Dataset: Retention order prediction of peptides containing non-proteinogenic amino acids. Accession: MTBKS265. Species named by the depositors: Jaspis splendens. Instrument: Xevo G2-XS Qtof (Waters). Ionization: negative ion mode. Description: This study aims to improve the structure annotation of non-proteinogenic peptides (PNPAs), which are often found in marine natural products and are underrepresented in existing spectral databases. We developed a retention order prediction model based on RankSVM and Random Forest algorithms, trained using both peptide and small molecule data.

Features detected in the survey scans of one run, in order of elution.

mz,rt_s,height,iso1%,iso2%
102.932,713,3.8e2,-,-
198.867,713,5.0e2,-,-
145.923,713,3.1e2,-,-
112.986,713,3.6e2,-,-
184.859,714,4.5e2,-,-
255.064,714,4.4e2,-,-
98.938,714,3.5e2,-,-
383.703,714,3.2e2,-,-
199.849,714,4.9e2,-,-
216.855,714,3.0e2,-,-
325.174,714,3.0e2,-,-
713.180,714,2.9e2,-,-
112.982,714,3.6e2,-,-
228.851,714,4.0e2,-,-
201.869,715,2.8e2,-,-
112.985,715,3.3e2,-,-
117.927,715,2.5e2,-,-
713.192,715,2.8e2,-,-
184.871,715,2.7e2,-,-
255.064,715,5.0e2,-,-
228.853,715,3.0e2,-,-
115.925,716,4.5e2,-,-
112.988,716,3.3e2,-,-
637.136,716,3.0e2,60,-
144.935,716,2.7e2,-,-
202.861,716,2.6e2,-,-
228.857,716,3.6e2,-,-
99.922,716,4.6e2,-,-
112.984,716,2.8e2,-,-
202.856,716,2.4e2,-,-
182.984,717,2.7e2,-,-
199.851,718,5.4e2,-,-
485.289,718,2.5e2,-,-
198.864,718,3.4e2,-,-
228.851,718,3.2e2,-,-
102.932,718,3.7e2,-,-
182.993,718,3.4e2,-,-
255.065,719,5.6e2,-,-
199.858,719,4.1e2,-,-
201.852,719,3.5e2,-,-
184.866,719,6.7e2,-,-
198.862,719,4.0e2,-,-
339.210,719,3.1e2,-,-
102.935,719,3.6e2,-,-
383.698,719,2.9e2,-,-
637.148,720,3.7e2,-,-
713.181,720,3.4e2,-,-
184.870,720,3.3e2,-,-
228.856,720,3.6e2,-,-
228.860,720,2.8e2,-,-
255.061,720,3.7e2,-,-
98.939,720,4.2e2,-,-
112.987,721,3.9e2,-,-
182.988,721,2.7e2,-,-
383.719,721,2.6e2,-,-
117.925,721,2.5e2,-,-
202.852,721,2.8e2,-,-
255.068,721,4.5e2,-,-
201.851,721,3.2e2,-,-
228.851,721,3.2e2,-,-
117.931,721,2.3e2,-,-
383.711,721,3.1e2,-,-
925.232,721,2.6e2,-,-
198.866,722,3.9e2,-,-
637.149,722,4.0e2,-,-
255.076,722,2.7e2,-,-
255.062,722,4.9e2,-,-
117.928,722,2.5e2,-,-
339.203,723,3.1e2,-,-
98.937,723,2.9e2,-,-
255.064,723,4.4e2,-,-
293.177,723,2.5e2,-,-
145.923,723,2.4e2,-,-
325.194,723,4.4e2,-,-
216.852,723,2.7e2,-,-
713.211,723,2.4e2,-,-
637.155,723,3.0e2,-,-
228.861,724,2.7e2,-,-
102.933,724,3.6e2,-,-
326.187,724,3.3e2,-,-
229.855,724,2.3e2,-,-
713.195,724,2.9e2,-,-
202.856,724,2.7e2,-,-
184.864,724,5.3e2,-,-
115.928,724,4.8e2,-,-
112.986,725,3.7e2,-,-
713.181,725,4.9e2,-,-
383.706,725,3.2e2,-,-
228.852,725,2.9e2,-,-
198.860,725,2.6e2,-,-
216.854,725,2.3e2,-,-
102.929,725,3.1e2,-,-
101.937,725,5.8e2,-,-
182.990,725,2.7e2,-,-
383.718,725,3.5e2,-,-
112.989,725,3.0e2,-,-
325.195,725,5.9e2,-,-
198.871,726,2.7e2,-,-
925.240,726,2.4e2,-,-
383.699,726,2.6e2,40,-
